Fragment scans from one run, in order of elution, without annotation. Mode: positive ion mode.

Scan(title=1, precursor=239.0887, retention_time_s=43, peak_list=[(130.0863, 7), (133.0879, 10), (170.9304, 8), (177.1084, 11), (198.9017, 7), (203.8834, 6), (209.9494, 7), (214.9223, 19), (218.9342, 6), (239.0880, 100)])

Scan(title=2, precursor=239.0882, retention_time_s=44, peak_list=[(116.9840, 9), (133.0879, 17), (139.1187, 9), (141.9885, 9), (169.9330, 11), (186.9377, 10), (196.9176, 11), (211.1444, 10), (217.0435, 9), (239.0886, 100)])

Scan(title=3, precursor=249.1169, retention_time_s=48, peak_list=[(139.0500, 4), (145.0154, 5), (151.0524, 4), (173.0800, 3), (183.0792, 4), (207.0571, 10), (227.1529, 4), (229.0126, 4), (236.0313, 5), (249.1160, 100)])

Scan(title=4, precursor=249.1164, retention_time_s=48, peak_list=[(95.0907, 7), (96.0446, 9), (126.0419, 7), (161.0068, 7), (181.0352, 31), (191.0554, 7), (207.0558, 11), (222.0464, 7), (247.0823, 8), (249.1162, 100)])

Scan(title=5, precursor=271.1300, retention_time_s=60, peak_list=[(151.9764, 15), (161.0655, 18), (183.0711, 16), (207.0531, 38), (211.0057, 22), (246.9229, 19), (249.1176, 15), (252.1687, 19), (264.9121, 28), (271.1260, 100)])

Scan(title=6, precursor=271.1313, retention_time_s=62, peak_list=[(84.9339, 12), (145.0135, 21), (163.0271, 8), (204.0713, 15), (207.0524, 26), (208.0105, 16), (214.9280, 12), (221.0554, 14), (263.9057, 11), (271.1322, 100)])

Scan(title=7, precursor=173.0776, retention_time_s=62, peak_list=[(84.9597, 11), (107.9547, 6), (125.9604, 6), (126.9652, 6), (127.0743, 7), (130.9620, 6), (148.9774, 11), (150.0092, 13), (168.9511, 7), (173.0777, 100)])

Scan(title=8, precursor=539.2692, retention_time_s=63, peak_list=[(177.1101, 2), (366.7910, 2), (435.8625, 2), (481.2651, 5), (481.3021, 2), (486.7721, 2), (520.2295, 2), (537.2557, 2), (537.3162, 2), (539.2678, 100)])

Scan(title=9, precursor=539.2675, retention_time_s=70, peak_list=[(354.1090, 2), (375.2003, 2), (402.8913, 2), (434.5184, 2), (481.2646, 19), (482.2564, 3), (498.4991, 2), (507.4484, 2), (537.2473, 2), (539.2667, 100)])

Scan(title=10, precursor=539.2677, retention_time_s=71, peak_list=[(341.0106, 2), (386.7223, 2), (411.7976, 3), (428.2975, 2), (481.2640, 13), (482.2619, 6), (492.7507, 2), (507.4999, 4), (508.0864, 2), (539.2659, 100)])

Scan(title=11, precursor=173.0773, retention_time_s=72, peak_list=[(80.9919, 11), (84.9586, 30), (113.0949, 11), (113.9397, 8), (138.9938, 10), (145.0739, 12), (150.0122, 50), (162.0552, 12), (173.0775, 100)])

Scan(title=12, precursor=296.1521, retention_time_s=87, peak_list=[(84.9596, 40), (105.0749, 35), (138.0609, 39), (197.0201, 40), (198.0437, 39), (223.9986, 42), (263.1018, 30), (274.8760, 40), (277.8983, 44), (296.1520, 100)])

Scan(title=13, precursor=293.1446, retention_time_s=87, peak_list=[(121.0353, 4), (168.9424, 4), (197.7953, 5), (211.1286, 3), (214.9322, 5), (221.0692, 3), (266.2635, 4), (268.9114, 4), (280.1884, 4), (293.1420, 100)])

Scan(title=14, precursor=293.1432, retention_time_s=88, peak_list=[(158.0160, 10), (161.0680, 10), (174.0751, 12), (181.0367, 26), (211.8666, 13), (248.1138, 10), (251.0791, 16), (268.9021, 21), (271.1344, 19), (293.1434, 100)])

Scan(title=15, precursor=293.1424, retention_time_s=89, peak_list=[(110.9778, 7), (133.0866, 7), (175.0653, 11), (183.0801, 8), (189.0411, 13), (205.0281, 7), (207.0529, 12), (251.0809, 16), (271.1255, 8), (293.1430, 100)])

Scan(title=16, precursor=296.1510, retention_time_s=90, peak_list=[(80.0545, 29), (114.0892, 31), (123.0260, 28), (144.0571, 31), (155.0993, 31), (183.0315, 41), (193.0697, 29), (212.0906, 34), (294.1367, 39), (296.1523, 100)])

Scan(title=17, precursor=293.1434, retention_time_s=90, peak_list=[(139.0509, 4), (155.9756, 4), (189.0813, 4), (221.9677, 5), (249.1151, 5), (251.0767, 6), (257.1110, 5), (271.1346, 11), (272.1951, 4), (293.1450, 100)])

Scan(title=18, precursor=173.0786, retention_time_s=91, peak_list=[(84.9600, 16), (97.9914, 16), (122.0190, 16), (132.0023, 20), (143.0734, 16), (145.0732, 62), (150.0097, 19), (161.0800, 19), (170.0801, 30), (173.0754, 100)])

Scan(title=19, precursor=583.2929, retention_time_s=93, peak_list=[(219.0320, 2), (396.9659, 3), (411.1284, 3), (420.7894, 2), (431.2346, 2), (439.2097, 3), (525.2875, 10), (526.2885, 14), (534.7651, 3), (583.2955, 100)])

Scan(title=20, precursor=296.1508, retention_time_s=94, peak_list=[(89.0614, 9), (102.0736, 12), (113.9635, 9), (231.1158, 10), (237.0785, 9), (261.1914, 10), (271.8854, 10), (279.2356, 10), (294.1475, 72), (296.1541, 100)])

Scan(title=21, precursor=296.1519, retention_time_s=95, peak_list=[(124.0806, 9), (133.0807, 9), (152.0776, 9), (205.0543, 8), (215.0854, 8), (219.0820, 8), (248.8886, 8), (274.9349, 9), (294.1470, 49), (296.1527, 100)])

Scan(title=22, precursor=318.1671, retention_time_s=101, peak_list=[(89.0588, 13), (133.0811, 13), (185.0972, 16), (186.0849, 12), (236.9811, 12), (247.1446, 27), (269.9274, 14), (284.9217, 14), (287.8784, 14), (318.1646, 100)])

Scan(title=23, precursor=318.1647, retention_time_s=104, peak_list=[(141.9603, 6), (216.9805, 6), (257.0331, 7), (284.1237, 8), (288.8919, 7), (297.1879, 5), (311.0510, 5), (314.9215, 5), (316.1483, 7), (318.1638, 100)])

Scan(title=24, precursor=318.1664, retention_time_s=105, peak_list=[(89.0567, 7), (129.0399, 10), (159.9714, 14), (177.1083, 8), (232.8784, 8), (234.8148, 8), (255.2317, 10), (275.0676, 8), (277.9511, 8), (318.1631, 100)])

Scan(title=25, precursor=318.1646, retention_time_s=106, peak_list=[(83.0458, 12), (89.0600, 12), (141.9574, 13), (177.9681, 9), (190.0160, 9), (210.9225, 11), (286.9239, 12), (296.9081, 10), (307.2488, 11), (318.1632, 100)])

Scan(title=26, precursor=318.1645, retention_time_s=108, peak_list=[(87.0389, 5), (109.1010, 5), (150.0688, 8), (164.9989, 8), (165.1014, 5), (178.9982, 6), (200.9920, 5), (293.0215, 8), (316.1582, 6), (318.1645, 100)])

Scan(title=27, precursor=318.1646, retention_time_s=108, peak_list=[(89.0605, 5), (90.0659, 5), (115.9813, 6), (174.9677, 5), (174.9857, 5), (184.9670, 4), (256.0346, 5), (301.1614, 9), (302.8779, 5), (318.1641, 100)])

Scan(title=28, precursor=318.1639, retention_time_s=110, peak_list=[(89.0621, 10), (177.0528, 4), (207.0533, 3), (236.9756, 4), (269.0035, 4), (293.0258, 5), (293.8894, 3), (298.1083, 4), (316.1569, 4), (318.1646, 100)])

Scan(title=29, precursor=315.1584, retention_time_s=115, peak_list=[(144.8368, 15), (163.0286, 21), (207.0544, 17), (219.0549, 12), (221.1391, 13), (233.0736, 13), (237.8854, 13), (247.8947, 13), (263.9056, 13), (315.1580, 100)])

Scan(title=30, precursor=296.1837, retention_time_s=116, peak_list=[(80.0543, 27), (89.0606, 100), (102.0660, 48), (117.0707, 31), (124.0766, 22), (133.0854, 66), (155.0967, 26), (177.1084, 35), (222.9516, 14), (237.1609, 19)])

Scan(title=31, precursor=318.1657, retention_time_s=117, peak_list=[(102.0664, 3), (126.0392, 2), (133.0906, 3), (163.0291, 3), (181.0437, 2), (277.9100, 2), (283.1915, 4), (302.1541, 4), (316.1570, 6), (318.1650, 100)])

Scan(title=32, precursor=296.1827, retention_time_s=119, peak_list=[(89.0610, 100), (91.0636, 16), (102.0665, 20), (123.0887, 16), (133.0849, 43), (158.9911, 20), (177.1108, 27), (194.9449, 18), (258.1879, 25), (283.1858, 19)])

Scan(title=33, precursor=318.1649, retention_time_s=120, peak_list=[(89.0609, 4), (133.0839, 3), (134.0900, 2), (171.1435, 2), (272.8511, 2), (289.3029, 2), (306.0903, 3), (316.1575, 6), (316.2665, 2), (318.1646, 100)])

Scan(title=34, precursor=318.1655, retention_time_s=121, peak_list=[(89.0563, 2), (133.0866, 2), (163.0249, 2), (171.9627, 2), (188.0703, 2), (193.0661, 2), (251.1608, 2), (316.1539, 2), (316.1786, 2), (318.1646, 100)])

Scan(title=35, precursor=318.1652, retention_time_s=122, peak_list=[(89.0600, 3), (102.0567, 2), (166.8476, 2), (202.0263, 2), (211.0490, 2), (284.9422, 2), (285.0782, 2), (294.1390, 2), (316.1587, 6), (318.1646, 100)])

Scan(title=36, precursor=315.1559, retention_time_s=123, peak_list=[(110.0714, 5), (120.0786, 7), (144.0829, 8), (177.1114, 9), (188.1030, 6), (251.0855, 14), (277.0963, 6), (291.8941, 8), (293.1435, 5), (315.1567, 100)])

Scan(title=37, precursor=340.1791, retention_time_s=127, peak_list=[(112.8982, 4), (133.0848, 8), (155.0985, 6), (156.1012, 5), (164.0699, 4), (182.0783, 4), (213.1306, 5), (321.9282, 4), (338.1747, 4), (340.1754, 100)])

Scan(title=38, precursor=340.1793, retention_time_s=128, peak_list=[(89.0593, 7), (124.0874, 5), (144.0767, 4), (228.1174, 4), (268.1001, 4), (314.3824, 4), (322.1819, 5), (323.8904, 4), (325.8966, 4), (340.1795, 100)])

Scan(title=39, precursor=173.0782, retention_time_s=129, peak_list=[(88.0148, 6), (122.0193, 10), (131.9279, 13), (132.0025, 7), (142.0132, 10), (148.9787, 36), (149.9408, 11), (150.0097, 24), (166.9815, 9), (173.0758, 100)])

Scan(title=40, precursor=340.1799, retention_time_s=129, peak_list=[(89.0611, 6), (131.0706, 1), (133.0840, 3), (215.7942, 2), (221.1416, 1), (274.7061, 1), (292.1243, 1), (306.0467, 1), (337.6639, 1), (340.1787, 100)])

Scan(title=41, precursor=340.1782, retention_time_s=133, peak_list=[(80.0560, 1), (89.0607, 1), (161.0658, 1), (177.1093, 1), (199.0935, 1), (229.0534, 1), (231.1203, 1), (289.1827, 1), (338.1765, 4), (340.1781, 100)])

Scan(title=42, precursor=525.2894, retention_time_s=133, peak_list=[(190.0682, 7), (312.9187, 10), (318.1550, 7), (336.0901, 7), (345.1518, 9), (484.7499, 7), (493.2200, 9), (523.2752, 24), (523.6176, 10), (525.2922, 100)])

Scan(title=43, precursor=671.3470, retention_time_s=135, peak_list=[(89.0568, 3), (148.0605, 2), (463.2518, 2), (555.6213, 2), (588.7271, 2), (613.2839, 3), (613.3351, 7), (614.3541, 4), (615.3236, 2), (671.3415, 100)])

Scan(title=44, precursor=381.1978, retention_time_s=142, peak_list=[(89.0603, 40), (144.0762, 14), (166.0895, 8), (177.1108, 7), (188.1010, 11), (233.0635, 7), (251.0822, 10), (277.0936, 11), (338.0085, 6), (381.1937, 100)])

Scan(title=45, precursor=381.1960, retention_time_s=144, peak_list=[(89.0603, 56), (107.0669, 8), (120.0442, 9), (133.0824, 18), (144.0774, 18), (166.0904, 19), (177.1095, 9), (221.1365, 8), (279.0972, 7), (381.1960, 100)])

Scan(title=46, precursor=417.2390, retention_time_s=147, peak_list=[(89.0598, 100), (133.0855, 71), (134.0914, 8), (144.0764, 37), (166.0907, 36), (175.0984, 7), (177.1117, 32), (188.1034, 23), (221.1393, 11), (283.1717, 13)])

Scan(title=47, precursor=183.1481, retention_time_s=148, peak_list=[(97.9670, 100), (113.9617, 38), (131.9742, 25), (141.0217, 12), (141.9599, 24), (156.1394, 44), (159.0312, 11), (159.9691, 86), (177.9753, 17), (183.1501, 68)])

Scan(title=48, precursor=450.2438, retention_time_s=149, peak_list=[(80.0547, 1), (89.0597, 7), (133.0867, 5), (144.0773, 3), (166.0887, 4), (251.0786, 2), (447.2384, 2), (447.7368, 3), (448.2339, 2), (450.2434, 100)])

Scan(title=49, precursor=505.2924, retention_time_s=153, peak_list=[(87.0453, 9), (89.0601, 100), (131.0699, 7), (133.0853, 57), (144.0772, 23), (166.0893, 30), (177.1121, 14), (188.1016, 14), (221.1411, 9), (502.7584, 9)])

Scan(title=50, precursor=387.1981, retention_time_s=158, peak_list=[(81.0706, 4), (89.0590, 4), (102.0676, 3), (111.0724, 2), (126.0906, 2), (133.0831, 2), (194.0790, 2), (201.0750, 2), (385.1676, 4), (387.1985, 100)])

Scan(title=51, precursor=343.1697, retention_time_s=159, peak_list=[(119.0915, 4), (147.0901, 4), (150.1037, 4), (176.0766, 4), (181.0471, 5), (281.1326, 5), (313.7009, 5), (341.1441, 16), (341.2639, 6), (343.1673, 100)])

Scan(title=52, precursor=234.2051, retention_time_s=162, peak_list=[(88.0764, 8), (122.0855, 16), (151.0701, 9), (153.0868, 8), (172.9882, 9), (186.1861, 11), (187.8883, 8), (194.0527, 11), (225.0476, 16), (234.2074, 100)])

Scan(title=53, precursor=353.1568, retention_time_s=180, peak_list=[(159.1137, 14), (193.1444, 13), (254.1137, 16), (264.1553, 15), (293.1333, 17), (306.2124, 23), (336.2528, 19), (351.1355, 17), (351.2052, 13), (353.1595, 100)])

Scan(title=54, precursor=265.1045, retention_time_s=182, peak_list=[(86.0978, 10), (91.0519, 11), (109.1033, 10), (144.0412, 10), (159.1142, 12), (193.1359, 10), (209.0349, 10), (218.1519, 15), (230.1555, 10), (265.1051, 100)])

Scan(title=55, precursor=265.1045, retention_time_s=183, peak_list=[(94.0774, 9), (115.0413, 14), (169.0268, 11), (186.1256, 9), (192.1378, 12), (218.1570, 18), (230.0282, 12), (245.1540, 12), (263.1635, 20), (265.1055, 100)])

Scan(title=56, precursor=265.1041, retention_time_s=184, peak_list=[(97.0273, 9), (123.1169, 9), (139.0751, 9), (170.9725, 11), (175.0724, 11), (193.1419, 13), (200.1479, 10), (211.1512, 9), (246.1834, 11), (265.1037, 100)])

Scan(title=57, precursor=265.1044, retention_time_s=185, peak_list=[(123.1192, 7), (125.0387, 8), (168.9760, 10), (173.1318, 9), (194.1400, 16), (207.0579, 8), (248.1676, 7), (249.0692, 6), (263.1931, 15), (265.1054, 100)])

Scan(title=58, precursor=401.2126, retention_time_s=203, peak_list=[(107.0846, 79), (135.1154, 59), (142.0264, 100), (144.0274, 62), (171.0165, 62), (219.1414, 73), (219.1709, 76), (223.0767, 66), (267.0506, 59), (384.2939, 80)])

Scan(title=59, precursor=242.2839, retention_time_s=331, peak_list=[(85.1026, 2), (99.1141, 2), (111.1152, 1), (127.1309, 2), (145.1029, 2), (242.2851, 100)])

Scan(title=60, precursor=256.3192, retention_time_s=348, peak_list=[(87.1185, 6), (88.0955, 15), (102.1116, 10), (139.1791, 5), (163.9972, 6), (167.1229, 4), (216.1505, 5), (221.2281, 5), (256.3204, 100)])

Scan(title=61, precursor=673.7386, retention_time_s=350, peak_list=[(117.1196, 1), (119.1352, 1), (177.1859, 1), (462.4399, 1), (557.6057, 1), (670.1971, 1), (670.8022, 1), (671.6224, 1), (671.7225, 5), (673.7391, 100)])

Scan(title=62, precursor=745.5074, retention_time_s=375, peak_list=[(81.0705, 1), (89.0608, 1), (171.1400, 2), (172.1409, 2), (311.2938, 20), (312.2986, 6), (545.3309, 2), (601.3940, 2), (742.5630, 2), (745.5073, 100)])

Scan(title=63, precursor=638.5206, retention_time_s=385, peak_list=[(171.1372, 85), (172.1417, 11), (199.1677, 80), (200.1732, 20), (227.1994, 100), (228.2016, 19), (311.2938, 82), (312.2979, 15), (593.4619, 7), (638.5236, 68)])

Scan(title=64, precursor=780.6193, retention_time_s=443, peak_list=[(171.1363, 2), (199.1676, 2), (227.1995, 33), (228.2016, 3), (255.2328, 2), (283.2643, 2), (311.2879, 1), (776.5267, 2), (777.5078, 1), (780.6194, 100)])

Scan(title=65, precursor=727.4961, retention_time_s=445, peak_list=[(227.1992, 4), (319.1337, 5), (413.2498, 2), (443.2961, 2), (457.2798, 2), (501.3015, 25), (502.3083, 8), (724.5502, 3), (725.5185, 3), (727.4955, 100)])

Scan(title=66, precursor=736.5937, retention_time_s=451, peak_list=[(117.0926, 1), (156.0977, 1), (171.1334, 2), (227.1995, 41), (228.2045, 4), (255.2321, 3), (312.3007, 1), (367.3556, 4), (733.5007, 1), (736.5930, 100)])

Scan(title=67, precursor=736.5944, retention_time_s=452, peak_list=[(117.0906, 2), (143.1064, 2), (199.1682, 3), (227.1996, 31), (228.2037, 5), (255.2293, 5), (311.2980, 4), (733.4979, 2), (734.5143, 2), (736.5936, 100)])

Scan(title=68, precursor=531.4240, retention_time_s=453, peak_list=[(143.0829, 7), (171.1363, 67), (184.0745, 5), (199.1686, 10), (249.9207, 6), (253.2475, 6), (255.2322, 100), (256.2321, 19), (257.2375, 7), (529.3859, 8)])

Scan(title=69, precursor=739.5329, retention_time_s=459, peak_list=[(121.0998, 1), (171.1396, 2), (227.2005, 1), (267.1971, 1), (283.2635, 2), (309.2771, 2), (465.9087, 1), (735.5949, 2), (736.5140, 1), (739.5336, 100)])

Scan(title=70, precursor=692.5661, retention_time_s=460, peak_list=[(143.1033, 2), (171.1361, 1), (227.1988, 36), (228.2012, 5), (237.1497, 1), (255.2308, 2), (311.2960, 5), (552.5328, 8), (689.4651, 3), (692.5654, 100)])

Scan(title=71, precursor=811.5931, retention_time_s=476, peak_list=[(199.1683, 4), (227.1978, 2), (309.2774, 4), (310.2820, 4), (807.6466, 2), (808.6515, 8), (809.6492, 73), (811.5917, 100)])

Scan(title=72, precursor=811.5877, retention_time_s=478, peak_list=[(199.1674, 5), (309.2801, 3), (310.2823, 2), (807.6373, 2), (808.6493, 7), (809.6495, 78), (811.5912, 100)])

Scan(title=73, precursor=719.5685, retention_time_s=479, peak_list=[(227.1998, 100), (228.2033, 13), (255.2310, 95), (256.2352, 17)])

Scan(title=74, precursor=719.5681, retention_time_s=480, peak_list=[(227.2001, 100), (228.2028, 15), (255.2313, 97), (256.2346, 17), (283.2637, 2)])

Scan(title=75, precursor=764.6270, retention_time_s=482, peak_list=[(171.1395, 1), (199.1661, 1), (227.1995, 18), (228.2021, 2), (255.2315, 18), (256.2352, 3), (283.2726, 1), (395.1726, 1), (760.5326, 1), (764.6248, 100)])

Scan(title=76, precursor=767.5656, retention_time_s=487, peak_list=[(199.1641, 2), (227.1989, 2), (309.2747, 3), (311.2946, 8), (312.2976, 2), (395.3876, 5), (764.5314, 2), (764.6277, 7), (765.6269, 5), (767.5654, 100)])

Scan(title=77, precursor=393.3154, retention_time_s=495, peak_list=[(157.1014, 14), (181.1016, 14), (186.1111, 13), (251.1757, 17), (253.1561, 12), (267.1742, 12), (268.1810, 34), (361.2757, 13), (376.3061, 21), (393.3206, 100)])

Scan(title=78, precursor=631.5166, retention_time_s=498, peak_list=[(199.1692, 3), (227.2000, 100), (228.2035, 10), (255.2314, 84), (256.2342, 16), (283.2628, 4)])

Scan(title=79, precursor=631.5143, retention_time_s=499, peak_list=[(199.1699, 3), (227.1998, 94), (228.2046, 13), (255.2314, 100), (256.2346, 15), (283.2653, 4)])

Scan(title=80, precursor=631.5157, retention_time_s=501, peak_list=[(199.1695, 6), (227.1999, 100), (228.2037, 15), (255.2315, 99), (256.2353, 15), (283.2624, 5)])

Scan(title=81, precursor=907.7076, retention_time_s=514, peak_list=[(227.2000, 38), (228.2044, 6), (255.2315, 100), (256.2346, 20), (283.2628, 98), (284.2661, 19), (311.2941, 37), (312.2983, 7), (387.3088, 2), (415.3423, 2)])

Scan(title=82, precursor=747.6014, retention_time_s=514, peak_list=[(199.1695, 75), (200.1704, 10), (227.1645, 5), (227.1997, 92), (228.2058, 18), (255.2328, 28), (283.2630, 100), (284.2687, 19), (311.2953, 85), (312.2977, 19)])

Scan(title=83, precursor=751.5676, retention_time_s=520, peak_list=[(227.2006, 5), (228.1986, 1), (255.2285, 2), (283.2609, 2), (309.2774, 1), (310.2825, 1), (551.3918, 1), (748.6306, 23), (749.6298, 13), (751.5687, 100)])

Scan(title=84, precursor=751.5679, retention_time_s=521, peak_list=[(227.1998, 2), (228.2036, 1), (283.2622, 1), (310.2777, 1), (748.6287, 10), (749.6325, 5), (751.5685, 100)])

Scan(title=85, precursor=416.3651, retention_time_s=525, peak_list=[(123.0812, 9), (135.0803, 4), (137.0638, 4), (150.0669, 14), (151.0757, 100), (152.0812, 9), (177.0897, 14), (191.1095, 12), (205.1223, 6), (416.3659, 91)])

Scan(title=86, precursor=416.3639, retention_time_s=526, peak_list=[(122.0696, 5), (123.0796, 6), (150.0669, 12), (151.0746, 96), (152.0786, 15), (176.0844, 5), (177.0900, 17), (191.1061, 20), (205.1215, 10), (416.3637, 100)])

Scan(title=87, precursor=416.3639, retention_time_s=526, peak_list=[(122.0709, 3), (123.0804, 6), (135.0792, 3), (150.0680, 9), (151.0750, 79), (152.0787, 7), (177.0905, 11), (191.1062, 14), (205.1225, 10), (416.3642, 100)])

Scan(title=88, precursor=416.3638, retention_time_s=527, peak_list=[(122.0707, 3), (123.0805, 7), (150.0665, 8), (151.0746, 100), (152.0794, 10), (165.0891, 3), (177.0900, 14), (191.1059, 16), (205.1205, 5), (416.3639, 89)])

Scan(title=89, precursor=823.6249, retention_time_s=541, peak_list=[(227.2007, 3), (255.2316, 6), (256.2336, 2), (283.2602, 3), (309.2769, 1), (310.2802, 2), (311.2934, 3), (820.6884, 30), (821.6931, 17), (823.6276, 100)])

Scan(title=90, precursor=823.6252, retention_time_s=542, peak_list=[(227.1990, 2), (255.2301, 2), (256.2365, 1), (309.2807, 2), (310.2789, 2), (311.2910, 2), (819.6582, 1), (820.6901, 12), (821.6876, 4), (823.6265, 100)])

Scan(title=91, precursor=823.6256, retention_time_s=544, peak_list=[(255.2320, 2), (256.2318, 1), (309.2746, 2), (310.2804, 3), (311.2904, 3), (625.5226, 1), (820.6827, 9), (821.5185, 2), (821.6883, 5), (823.6233, 100)])

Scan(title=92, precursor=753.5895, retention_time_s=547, peak_list=[(255.2336, 1), (750.6432, 1), (751.6158, 1), (753.5873, 100)])

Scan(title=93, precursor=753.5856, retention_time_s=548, peak_list=[(227.1987, 1), (312.2965, 1), (749.6349, 1), (750.6301, 1), (753.5860, 100)])

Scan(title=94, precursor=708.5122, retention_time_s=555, peak_list=[(327.0786, 17), (383.1409, 13), (439.2050, 24), (495.2651, 39), (496.2692, 15), (551.3293, 14), (607.3902, 25), (663.4556, 100), (664.4612, 60), (708.5137, 14)])

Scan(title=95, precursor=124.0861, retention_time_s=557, peak_list=[(123.0926, 24), (124.0855, 100)])

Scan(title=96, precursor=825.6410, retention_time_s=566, peak_list=[(283.2612, 2), (284.2662, 1), (569.4077, 1), (821.6848, 1), (822.6773, 1), (825.6400, 100)])

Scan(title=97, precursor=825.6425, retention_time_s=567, peak_list=[(283.2644, 1), (284.2689, 1), (821.6865, 1), (825.6422, 100)])

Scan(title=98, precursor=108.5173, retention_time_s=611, peak_list=[(79.0196, 23), (96.0091, 42), (97.0101, 45), (106.0148, 100)])

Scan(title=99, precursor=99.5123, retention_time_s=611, peak_list=[(88.0068, 41), (97.0112, 100), (98.0103, 26)])

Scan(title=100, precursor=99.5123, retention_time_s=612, peak_list=[(79.0044, 9), (87.0039, 13), (88.0043, 12), (93.9544, 4), (96.0072, 6), (97.0096, 100), (98.0077, 15)])

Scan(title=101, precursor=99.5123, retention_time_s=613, peak_list=[(87.0033, 16), (88.0063, 26), (90.9447, 14), (96.0093, 57), (97.0089, 100)])

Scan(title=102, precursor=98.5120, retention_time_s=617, peak_list=[(86.0103, 18), (87.0040, 75), (90.9469, 20), (95.9535, 6), (96.0095, 100)])

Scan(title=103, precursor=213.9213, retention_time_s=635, peak_list=[(90.9467, 26), (143.9944, 21), (162.0074, 15), (170.9477, 14), (183.9093, 23), (186.9376, 14), (195.8955, 17), (203.9359, 48), (210.9307, 17), (213.9221, 100)])

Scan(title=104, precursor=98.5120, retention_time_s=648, peak_list=[(78.0002, 16), (86.0065, 14), (87.0035, 100), (88.0024, 16), (90.9498, 8), (96.0099, 60)])

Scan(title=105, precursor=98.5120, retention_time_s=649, peak_list=[(86.0057, 34), (87.0030, 81), (90.9520, 15), (96.0089, 100)])

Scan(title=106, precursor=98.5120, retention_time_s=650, peak_list=[(74.9537, 6), (77.9973, 6), (81.9405, 6), (86.0880, 8), (87.0047, 100), (90.9454, 5), (95.0134, 13), (96.0100, 69)])

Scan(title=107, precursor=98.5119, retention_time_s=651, peak_list=[(87.0046, 45), (95.0143, 24), (96.0083, 100)])

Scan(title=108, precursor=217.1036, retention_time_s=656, peak_list=[(97.9726, 9), (144.9923, 13), (158.9841, 6), (176.9272, 9), (185.9112, 10), (199.9273, 9), (202.9661, 9), (213.9191, 4), (217.1026, 100)])

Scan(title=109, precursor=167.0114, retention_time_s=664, peak_list=[(84.9588, 100), (92.9509, 10), (124.0852, 11), (144.0007, 12)])

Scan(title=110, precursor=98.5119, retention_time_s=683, peak_list=[(87.0047, 28), (90.9464, 7), (96.0093, 100), (96.0572, 3)])

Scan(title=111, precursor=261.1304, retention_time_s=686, peak_list=[(133.9527, 13), (161.0700, 13), (176.1166, 9), (178.9217, 14), (249.1254, 14), (259.0978, 18), (261.1284, 100)])

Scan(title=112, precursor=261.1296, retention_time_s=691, peak_list=[(151.0740, 21), (154.0679, 10), (155.9829, 9), (208.8832, 15), (233.9140, 12), (261.1319, 100)])

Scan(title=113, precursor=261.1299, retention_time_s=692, peak_list=[(108.0745, 4), (147.1144, 7), (168.9248, 10), (192.8885, 9), (202.0560, 11), (213.8852, 10), (226.8847, 7), (259.1062, 9), (261.1313, 100)])

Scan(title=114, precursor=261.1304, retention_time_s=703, peak_list=[(80.9460, 10), (81.0715, 20), (241.2777, 12), (254.9393, 7), (259.1213, 5), (259.2405, 6), (261.1301, 100)])

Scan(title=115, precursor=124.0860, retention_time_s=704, peak_list=[(123.0928, 19), (124.0872, 100), (124.1386, 4)])

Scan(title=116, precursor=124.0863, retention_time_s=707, peak_list=[(83.0596, 8), (124.0867, 100)])

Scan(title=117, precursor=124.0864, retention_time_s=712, peak_list=[(123.0430, 9), (123.0921, 16), (124.0860, 100)])

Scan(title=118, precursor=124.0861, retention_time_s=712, peak_list=[(123.0915, 4), (123.1398, 11), (124.0858, 100), (124.2400, 4)])

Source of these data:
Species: Homo sapiens
MS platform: maXis
Study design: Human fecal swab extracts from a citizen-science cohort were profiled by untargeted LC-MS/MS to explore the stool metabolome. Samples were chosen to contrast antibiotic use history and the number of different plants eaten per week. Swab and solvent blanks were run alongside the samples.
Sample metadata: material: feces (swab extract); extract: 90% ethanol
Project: AMG 500 09202016
Keywords: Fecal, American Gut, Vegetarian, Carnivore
